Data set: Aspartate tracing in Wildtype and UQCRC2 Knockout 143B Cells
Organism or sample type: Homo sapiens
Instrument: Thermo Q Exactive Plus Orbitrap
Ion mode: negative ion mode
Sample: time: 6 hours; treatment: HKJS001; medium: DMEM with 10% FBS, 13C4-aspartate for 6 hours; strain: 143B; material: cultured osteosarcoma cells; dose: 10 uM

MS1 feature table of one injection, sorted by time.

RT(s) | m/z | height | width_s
619 | 157.128 | 5.7e4 | 17
619 | 152.985 | 5.0e4 | 16
619 | 137.096 | 3.6e4 | 22
619 | 356.861 | 6.0e4 | 51
621 | 120.055 | 4.2e4 | 6
621 | 198.904 | 4.1e4 | 51
621 | 284.910 | 3.7e4 | 23
621 | 156.102 | 3.4e4 | 92
621 | 296.882 | 3.2e4 | 70
622 | 314.893 | 7.4e4 | 59
622 | 362.050 | 5.6e4 | 13
622 | 149.059 | 3.0e4 | 12
623 | 349.054 | 9.0e4 | 16
623 | 356.999 | 8.6e4 | 15
623 | 131.034 | 8.1e4 | 58
623 | 170.081 | 3.6e4 | 54
623 | 461.027 | 3.6e4 | 15
623 | 109.028 | 3.5e4 | 45
623 | 133.086 | 3.2e4 | 9
623 | 191.107 | 2.9e4 | 15
623 | 184.097 | 2.9e4 | 48
623 | 164.107 | 2.9e4 | 29
623 | 120.044 | 2.6e4 | 16
623 | 255.215 | 2.4e4 | 16
624 | 643.290 | 3.0e4 | 18
625 | 216.915 | 1.0e5 | 45
625 | 629.274 | 7.3e4 | 16
625 | 157.115 | 6.7e4 | 7
625 | 179.048 | 4.3e4 | 16
625 | 378.981 | 3.6e4 | 13
625 | 108.020 | 3.4e4 | 13
625 | 358.947 | 3.0e4 | 16
625 | 563.113 | 2.9e4 | 12
625 | 489.076 | 2.9e4 | 16
625 | 176.038 | 2.9e4 | 7
625 | 135.020 | 2.6e4 | 15
625 | 481.000 | 2.4e4 | 15
625 | 122.043 | 2.3e4 | 10
625 | 615.259 | 6.1e4 | 15
626 | 601.243 | 2.8e4 | 19
